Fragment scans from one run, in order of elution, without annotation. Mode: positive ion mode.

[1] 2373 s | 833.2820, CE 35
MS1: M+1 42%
Masse 303.230, Int. 257
Masse 355.063, Int. 1000
Masse 502.701, Int. 258
Masse 667.897, Int. 296
Masse 669.377, Int. 382
Masse 788.700, Int. 508
Masse 814.249, Int. 380
Masse 815.364, Int. 741
Masse 816.065, Int. 298
Masse 821.072, Int. 331

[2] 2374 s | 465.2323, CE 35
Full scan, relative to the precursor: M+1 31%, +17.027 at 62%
Masse 295.119, Int. 281
Masse 312.993, Int. 115
Masse 375.226, Int. 134
Masse 408.822, Int. 183
Masse 411.137, Int. 153
Masse 419.365, Int. 217
Masse 421.494, Int. 122
Masse 429.121, Int. 449
Masse 446.381, Int. 415
Masse 447.249, Int. 1000

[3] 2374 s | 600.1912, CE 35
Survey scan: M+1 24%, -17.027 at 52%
Masse 257.242, Int. 45
Masse 308.160, Int. 197
Masse 434.467, Int. 50
Masse 435.373, Int. 209
Masse 453.232, Int. 106
Masse 471.321, Int. 102
Masse 546.382, Int. 94
Masse 564.368, Int. 1000
Masse 581.543, Int. 231
Masse 582.306, Int. 977

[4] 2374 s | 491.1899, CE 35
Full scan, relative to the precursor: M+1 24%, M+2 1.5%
Masse 163.193, Int. 62
Masse 164.026, Int. 60
Masse 289.036, Int. 65
Masse 313.194, Int. 83
Masse 324.165, Int. 80
Masse 331.062, Int. 89
Masse 363.046, Int. 125
Masse 364.000, Int. 75
Masse 474.504, Int. 223
Masse 475.180, Int. 1000

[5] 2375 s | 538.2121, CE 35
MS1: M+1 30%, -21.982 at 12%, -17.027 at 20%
Masse 227.152, Int. 218
Masse 358.287, Int. 355
Masse 376.231, Int. 365
Masse 409.329, Int. 394
Masse 432.999, Int. 339
Masse 463.438, Int. 225
Masse 506.140, Int. 242
Masse 519.880, Int. 669
Masse 520.541, Int. 1000
Masse 524.025, Int. 211

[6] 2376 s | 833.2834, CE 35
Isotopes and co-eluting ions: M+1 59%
Masse 267.146, Int. 803
Masse 281.210, Int. 785
Masse 355.152, Int. 831
Masse 356.154, Int. 623
Masse 685.542, Int. 879
Masse 730.927, Int. 613
Masse 788.239, Int. 694
Masse 802.630, Int. 622
Masse 814.561, Int. 919
Masse 822.705, Int. 1000

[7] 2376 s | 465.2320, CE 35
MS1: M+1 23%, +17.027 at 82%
Masse 153.032, Int. 336
Masse 295.024, Int. 346
Masse 411.254, Int. 304
Masse 419.400, Int. 187
Masse 421.354, Int. 233
Masse 428.390, Int. 172
Masse 429.324, Int. 274
Masse 446.653, Int. 1000
Masse 447.324, Int. 890
Masse 456.051, Int. 179

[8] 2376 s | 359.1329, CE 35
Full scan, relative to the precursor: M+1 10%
Masse 137.008, Int. 139
Masse 163.051, Int. 74
Masse 187.148, Int. 75
Masse 193.102, Int. 72
Masse 235.040, Int. 64
Masse 291.131, Int. 116
Masse 311.137, Int. 104
Masse 313.095, Int. 403
Masse 323.305, Int. 125
Masse 341.293, Int. 1000

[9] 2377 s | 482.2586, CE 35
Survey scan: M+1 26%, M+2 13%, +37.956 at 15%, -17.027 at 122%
Masse 341.176, Int. 156
Masse 343.237, Int. 136
Masse 359.127, Int. 135
Masse 361.194, Int. 264
Masse 417.434, Int. 95
Masse 438.306, Int. 108
Masse 446.375, Int. 269
Masse 463.432, Int. 177
Masse 464.427, Int. 1000
Masse 473.843, Int. 115

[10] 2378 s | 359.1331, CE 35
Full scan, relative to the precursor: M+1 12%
Masse 137.021, Int. 131
Masse 163.077, Int. 51
Masse 179.078, Int. 64
Masse 187.122, Int. 99
Masse 291.137, Int. 133
Masse 311.173, Int. 152
Masse 313.059, Int. 403
Masse 323.204, Int. 159
Masse 340.269, Int. 161
Masse 341.209, Int. 1000

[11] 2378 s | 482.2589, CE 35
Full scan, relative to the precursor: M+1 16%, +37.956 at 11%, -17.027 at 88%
Masse 302.229, Int. 86
Masse 334.319, Int. 76
Masse 335.208, Int. 92
Masse 359.188, Int. 162
Masse 361.168, Int. 134
Masse 446.376, Int. 248
Masse 463.490, Int. 194
Masse 464.333, Int. 1000
Masse 467.726, Int. 386
Masse 472.683, Int. 96

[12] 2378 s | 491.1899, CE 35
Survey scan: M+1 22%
Masse 253.068, Int. 49
Masse 372.167, Int. 114
Masse 373.334, Int. 61
Masse 420.466, Int. 77
Masse 428.368, Int. 47
Masse 433.291, Int. 58
Masse 474.570, Int. 235
Masse 475.355, Int. 1000
Masse 477.224, Int. 63
Masse 478.389, Int. 122

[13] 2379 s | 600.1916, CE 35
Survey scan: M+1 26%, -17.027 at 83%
Masse 308.091, Int. 137
Masse 386.280, Int. 83
Masse 417.422, Int. 40
Masse 435.296, Int. 173
Masse 453.198, Int. 70
Masse 471.267, Int. 47
Masse 489.291, Int. 43
Masse 546.256, Int. 67
Masse 564.357, Int. 826
Masse 582.179, Int. 1000

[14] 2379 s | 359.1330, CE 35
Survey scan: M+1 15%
Masse 137.034, Int. 87
Masse 163.102, Int. 62
Masse 179.054, Int. 74
Masse 187.066, Int. 79
Masse 291.199, Int. 86
Masse 311.089, Int. 97
Masse 313.041, Int. 278
Masse 323.168, Int. 126
Masse 329.106, Int. 71
Masse 341.041, Int. 1000

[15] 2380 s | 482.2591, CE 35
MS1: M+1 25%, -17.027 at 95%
Masse 146.979, Int. 67
Masse 302.235, Int. 64
Masse 335.278, Int. 132
Masse 343.235, Int. 73
Masse 359.168, Int. 131
Masse 361.172, Int. 148
Masse 446.414, Int. 239
Masse 464.142, Int. 1000
Masse 465.309, Int. 244
Masse 474.005, Int. 62

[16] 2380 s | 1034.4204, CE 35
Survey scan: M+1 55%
Masse 363.235, Int. 358
Masse 696.235, Int. 396
Masse 824.561, Int. 547
Masse 840.220, Int. 372
Masse 880.114, Int. 767
Masse 893.422, Int. 603
Masse 1003.751, Int. 469
Masse 1015.310, Int. 248
Masse 1016.161, Int. 1000
Masse 1016.925, Int. 549

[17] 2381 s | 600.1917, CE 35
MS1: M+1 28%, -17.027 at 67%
Masse 274.101, Int. 44
Masse 308.210, Int. 136
Masse 417.173, Int. 49
Masse 435.312, Int. 176
Masse 482.775, Int. 42
Masse 489.248, Int. 53
Masse 546.333, Int. 109
Masse 556.365, Int. 61
Masse 564.446, Int. 635
Masse 582.294, Int. 1000

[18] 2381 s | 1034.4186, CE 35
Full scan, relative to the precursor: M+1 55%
Masse 311.233, Int. 384
Masse 495.345, Int. 359
Masse 654.894, Int. 493
Masse 706.507, Int. 422
Masse 836.806, Int. 542
Masse 872.004, Int. 298
Masse 902.445, Int. 925
Masse 905.528, Int. 316
Masse 990.403, Int. 649
Masse 1016.639, Int. 1000

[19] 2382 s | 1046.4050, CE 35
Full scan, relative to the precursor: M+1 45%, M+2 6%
Masse 416.489, Int. 193
Masse 609.032, Int. 193
Masse 692.554, Int. 414
Masse 728.341, Int. 256
Masse 770.859, Int. 249
Masse 884.310, Int. 245
Masse 923.154, Int. 193
Masse 940.651, Int. 462
Masse 992.574, Int. 485
Masse 1006.842, Int. 1000

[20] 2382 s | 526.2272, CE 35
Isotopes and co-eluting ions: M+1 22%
Masse 163.120, Int. 448
Masse 365.225, Int. 517
Masse 381.245, Int. 415
Masse 399.427, Int. 630
Masse 415.058, Int. 881
Masse 453.274, Int. 403
Masse 487.343, Int. 681
Masse 499.814, Int. 417
Masse 510.363, Int. 1000
Masse 519.297, Int. 636

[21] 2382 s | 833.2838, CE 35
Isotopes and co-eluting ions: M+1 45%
Masse 283.156, Int. 1000
Masse 356.120, Int. 547
Masse 357.205, Int. 754
Masse 431.074, Int. 498
Masse 515.202, Int. 407
Masse 546.435, Int. 453
Masse 580.898, Int. 466
Masse 639.534, Int. 407
Masse 705.239, Int. 976
Masse 789.546, Int. 542

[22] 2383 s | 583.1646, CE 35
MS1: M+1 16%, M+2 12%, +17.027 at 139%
Masse 227.029, Int. 229
Masse 341.199, Int. 231
Masse 402.290, Int. 661
Masse 420.188, Int. 543
Masse 491.102, Int. 226
Masse 521.242, Int. 432
Masse 538.513, Int. 421
Masse 539.496, Int. 379
Masse 564.476, Int. 702
Masse 565.393, Int. 1000

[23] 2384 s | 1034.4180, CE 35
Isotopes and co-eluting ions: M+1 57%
Masse 607.379, Int. 181
Masse 801.316, Int. 183
Masse 826.244, Int. 735
Masse 865.733, Int. 190
Masse 872.436, Int. 177
Masse 978.976, Int. 178
Masse 989.676, Int. 206
Masse 990.617, Int. 377
Masse 1015.137, Int. 461
Masse 1016.666, Int. 1000

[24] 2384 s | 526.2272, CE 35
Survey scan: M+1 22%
Masse 333.256, Int. 289
Masse 363.363, Int. 353
Masse 365.239, Int. 336
Masse 366.208, Int. 606
Masse 415.083, Int. 1000
Masse 453.329, Int. 673
Masse 462.293, Int. 485
Masse 486.966, Int. 784
Masse 510.084, Int. 829
Masse 519.476, Int. 306

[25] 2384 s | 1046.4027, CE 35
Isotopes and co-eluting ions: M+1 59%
Masse 429.380, Int. 456
Masse 489.871, Int. 537
Masse 552.564, Int. 489
Masse 568.834, Int. 687
Masse 635.582, Int. 491
Masse 902.342, Int. 637
Masse 924.561, Int. 745
Masse 974.710, Int. 1000
Masse 980.274, Int. 658
Masse 1027.616, Int. 556

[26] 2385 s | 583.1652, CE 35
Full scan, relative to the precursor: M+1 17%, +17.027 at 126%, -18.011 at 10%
Masse 323.314, Int. 186
Masse 402.356, Int. 354
Masse 420.169, Int. 366
Masse 435.294, Int. 139
Masse 453.390, Int. 165
Masse 539.380, Int. 297
Masse 546.304, Int. 198
Masse 564.261, Int. 1000
Masse 565.272, Int. 573
Masse 574.454, Int. 150

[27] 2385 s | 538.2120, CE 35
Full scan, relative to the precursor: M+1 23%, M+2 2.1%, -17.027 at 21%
Masse 203.130, Int. 226
Masse 376.277, Int. 168
Masse 403.286, Int. 229
Masse 415.215, Int. 207
Masse 475.113, Int. 244
Masse 493.085, Int. 219
Masse 503.281, Int. 441
Masse 506.443, Int. 170
Masse 520.350, Int. 646
Masse 521.187, Int. 1000

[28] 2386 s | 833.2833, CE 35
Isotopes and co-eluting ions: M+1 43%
Masse 267.094, Int. 245
Masse 355.133, Int. 385
Masse 402.218, Int. 334
Masse 529.124, Int. 251
Masse 685.055, Int. 359
Masse 748.788, Int. 363
Masse 781.833, Int. 386
Masse 815.394, Int. 350
Masse 816.559, Int. 272
Masse 822.090, Int. 1000

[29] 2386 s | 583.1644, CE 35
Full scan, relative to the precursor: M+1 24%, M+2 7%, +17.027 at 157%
Masse 227.176, Int. 191
Masse 402.480, Int. 212
Masse 420.326, Int. 714
Masse 421.309, Int. 278
Masse 490.428, Int. 184
Masse 538.202, Int. 197
Masse 539.198, Int. 262
Masse 560.576, Int. 216
Masse 564.205, Int. 935
Masse 565.355, Int. 1000

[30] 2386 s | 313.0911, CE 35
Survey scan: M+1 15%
Masse 150.989, Int. 1000
Masse 168.969, Int. 81
Masse 280.143, Int. 31
Masse 295.162, Int. 549

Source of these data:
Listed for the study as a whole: Petroselinum crispum, blank sample
Acquired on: LTQ-FT (Thermo Fisher Scientific)
Sample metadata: treatment: cultivation shelf grown; organism: Petroselinum crispum; tissue: root
Project: LC-MS analysis of parsley
